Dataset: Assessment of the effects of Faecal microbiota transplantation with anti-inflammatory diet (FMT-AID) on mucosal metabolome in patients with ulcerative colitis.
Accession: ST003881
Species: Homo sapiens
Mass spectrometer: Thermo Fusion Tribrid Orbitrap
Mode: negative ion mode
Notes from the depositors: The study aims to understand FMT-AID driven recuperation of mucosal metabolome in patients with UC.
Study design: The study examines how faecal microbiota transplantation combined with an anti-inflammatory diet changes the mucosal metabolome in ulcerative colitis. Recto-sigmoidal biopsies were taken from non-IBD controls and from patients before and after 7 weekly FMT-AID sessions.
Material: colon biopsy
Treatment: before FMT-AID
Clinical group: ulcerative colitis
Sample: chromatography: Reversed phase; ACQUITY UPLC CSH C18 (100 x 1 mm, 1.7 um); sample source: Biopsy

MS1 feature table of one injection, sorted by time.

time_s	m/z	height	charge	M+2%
648	299.0311	6.8e4	-	-
648	442.1665	5.4e4	1	-
648	532.3021	4.3e4	1	-
648	269.1314	4.1e4	-	-
648	353.2158	4.0e4	-	-
648	381.2470	2.9e4	-	-
648	328.1834	2.3e4	-	-
648	545.2764	2.1e4	-	-
648	526.3147	2.0e4	-	-
648	337.1844	1.9e4	-	-
648	594.3964	1.8e4	-	-
648	400.1561	1.3e4	-	-
648	410.2701	1.1e4	-	-
648	130.9467	1.1e4	-	-
648	126.0307	8.9e3	-	-
650	447.3329	9.7e4	1	-
650	496.3411	4.2e4	1	-
650	323.1688	2.5e4	-	-
650	437.3039	1.7e4	-	-
650	285.1263	1.4e4	-	-
650	384.1611	1.2e4	-	-
650	464.2063	1.1e4	-	-
650	265.1414	1.0e4	-	-
651	711.4232	9.0e4	1	-
651	333.2204	8.2e4	-	-
651	299.2230	5.0e4	1	-
651	612.3311	4.2e4	1	-
651	509.3963	3.3e4	-	-
651	403.1637	1.6e4	-	-
651	311.1091	1.2e4	-	-
651	180.0302	1.1e4	-	-
653	529.2809	1.0e5	1	-
653	301.2386	3.1e4	-	-
653	335.2175	2.8e4	-	-
653	65.3700	2.2e4	-	-
653	656.3190	1.7e4	-	-
653	367.2465	1.3e4	-	-
653	102.9377	8.9e3	-	-
653	535.3069	8.8e3	-	-
655	528.2733	7.3e4	-	-
655	489.2861	5.1e4	1	-
655	500.3004	4.3e4	-	-
655	500.1575	2.2e4	-	-
655	532.3410	1.9e4	-	-
655	445.3325	1.4e4	-	-
655	429.1739	1.3e4	-	-
655	351.1866	1.1e4	-	-
657	477.3434	6.6e4	1	-
657	727.4185	3.5e4	1	-
658	635.4797	3.7e4	-	-
658	725.4023	2.7e4	-	-
658	554.3827	2.4e4	-	-
658	552.3309	1.4e4	-	-
658	467.3144	1.2e4	-	-
658	168.0302	1.1e4	-	-
660	464.2788	2.6e4	-	-
660	477.2465	2.2e4	-	-
660	537.4161	1.5e4	-	-
660	383.1898	1.5e4	-	-
660	367.1586	1.3e4	-	-
660	570.2827	1.3e4	-	-
660	376.2342	1.3e4	-	-
660	810.5298	1.2e4	-	-
660	365.2698	1.1e4	-	-
660	829.5802	1.1e4	-	-
660	855.5963	9.3e3	-	-
662	614.3466	8.7e4	1	-
662	283.2644	2.6e4	-	-
662	850.5613	2.4e4	-	-
662	762.5086	2.2e4	-	-
662	719.5351	2.1e4	-	-
662	503.2655	1.6e4	-	-
662	129.9362	1.5e4	-	-
662	470.1977	1.5e4	-	-
662	531.2732	1.4e4	-	-
662	515.2814	9.7e3	-	-
662	539.4324	9.3e3	-	-
662	555.2731	8.2e3	-	-
664	257.2124	3.8e4	-	-
664	594.2821	3.2e4	-	-
664	325.2385	2.3e4	-	-
664	555.4828	1.5e4	-	-
664	467.3744	1.3e4	-	-
664	610.5420	1.3e4	-	-
664	325.2751	1.2e4	-	-
664	276.1606	1.1e4	-	-
664	499.3078	1.0e4	-	-
664	801.5490	8.7e3	-	-
666	608.3185	1.0e5	1	-
666	530.3021	4.7e4	-	-
666	349.2750	4.3e4	-	-
666	175.0783	1.7e4	-	-
666	130.9285	1.3e4	-	-
666	140.0352	8.1e3	-	-
667	313.2751	2.8e4	-	-
667	617.4176	1.6e4	-	-
667	138.0195	1.1e4	-	-
667	133.0141	1.0e4	-	-
669	581.2553	3.1e4	-	-
669	520.2662	2.9e4	-	-
669	512.2992	2.7e4	-	-
669	311.1792	1.4e4	-	-
669	325.1954	1.3e4	-	-
669	240.0808	1.1e4	-	-
669	263.1655	8.1e3	-	-
671	513.3222	5.9e4	1	-
671	468.1823	2.7e4	-	-
671	429.1795	2.4e4	-	-
671	299.1603	1.8e4	-	-
671	339.1736	1.5e4	-	-
671	333.2447	6.9e3	-	-
673	460.2835	5.1e4	-	-
673	701.4276	3.9e4	-	-
673	655.4223	3.0e4	-	-
673	367.2313	3.0e4	-	-
673	321.2436	2.8e4	-	-
673	307.1589	1.3e4	-	-
673	769.5030	9.1e3	-	-
673	354.2191	8.3e3	-	-
674	381.1740	9.5e4	1	-
674	319.2279	7.2e4	1	-
674	299.1490	6.2e4	1	-
674	449.2675	5.4e4	-	-
674	381.3376	5.4e4	1	-
674	421.2269	4.1e4	-	-
674	299.2017	3.3e4	-	-
674	314.1679	2.3e4	-	-
674	403.2620	2.1e4	-	-
674	453.2626	1.9e4	-	-
674	337.2058	1.9e4	-	-
674	100.9350	1.6e4	-	-
674	522.3931	1.6e4	-	-
674	384.2545	1.5e4	-	-
674	421.2724	1.4e4	-	-
674	701.5133	1.1e4	-	-
674	557.4578	1.0e4	-	-
674	339.2121	1.0e4	-	-
674	467.2780	9.8e3	-	-
674	172.9914	8.4e3	-	-
674	183.0299	7.9e3	-	-
676	746.5138	5.3e4	1	-
676	353.2006	5.2e4	1	-
676	342.2650	5.1e4	-	-
676	451.2832	4.9e4	-	-
676	494.3619	3.1e4	-	-
676	249.1532	2.5e4	-	-
676	291.1642	1.9e4	-	-
676	766.5400	1.8e4	1	-
676	773.5337	1.6e4	-	-
676	440.2233	1.3e4	-	-
676	395.2631	1.3e4	-	-
676	182.0458	1.3e4	-	-
676	265.1414	1.3e4	-	-
676	321.2111	1.2e4	-	-
676	103.0035	1.2e4	-	-
676	325.1753	1.1e4	-	-
676	764.5241	9.7e3	-	-
676	339.1879	8.5e3	-	-
676	463.2834	7.2e3	-	-
678	738.5086	9.3e4	1	-
678	483.2730	9.3e4	-	-
678	716.5245	7.9e4	1	-
678	457.2266	6.0e4	-	-
678	731.4049	5.8e4	-	-
678	698.5136	5.3e4	1	-
678	423.2519	4.0e4	-	-
678	714.5085	4.0e4	1	-
678	77.2697	3.1e4	-	-
678	700.5303	2.6e4	-	-
678	741.4337	2.4e4	-	-
678	90.9936	2.0e4	-	-
678	407.2569	1.9e4	-	-
678	506.2892	1.8e4	-	-
678	772.5293	1.8e4	-	-
678	447.2519	1.7e4	-	-
678	130.9289	1.6e4	-	-
678	265.1397	1.4e4	-	-
678	771.5194	1.3e4	-	-
678	130.9606	1.2e4	-	-
678	265.1955	1.1e4	-	-
678	102.9377	1.1e4	-	-
678	763.5121	1.1e4	-	-
678	72.9929	9.9e3	-	-
678	227.1290	9.6e3	-	-
678	138.0559	7.8e3	-	-
680	546.2819	4.4e4	-	-
680	437.3273	2.8e4	-	-
680	304.0837	2.7e4	-	-
680	435.2882	2.4e4	-	-
680	363.2123	1.8e4	-	-
680	294.1833	1.7e4	-	-
680	786.5299	1.6e4	-	-
680	423.3481	1.1e4	-	-
680	202.9970	9.4e3	-	-
682	173.5394	5.7e4	-	-
682	361.2154	5.6e4	-	-
682	431.1897	2.9e4	-	-
682	375.2906	2.8e4	-	-
682	433.2725	1.6e4	-	-
682	464.3746	1.4e4	-	-
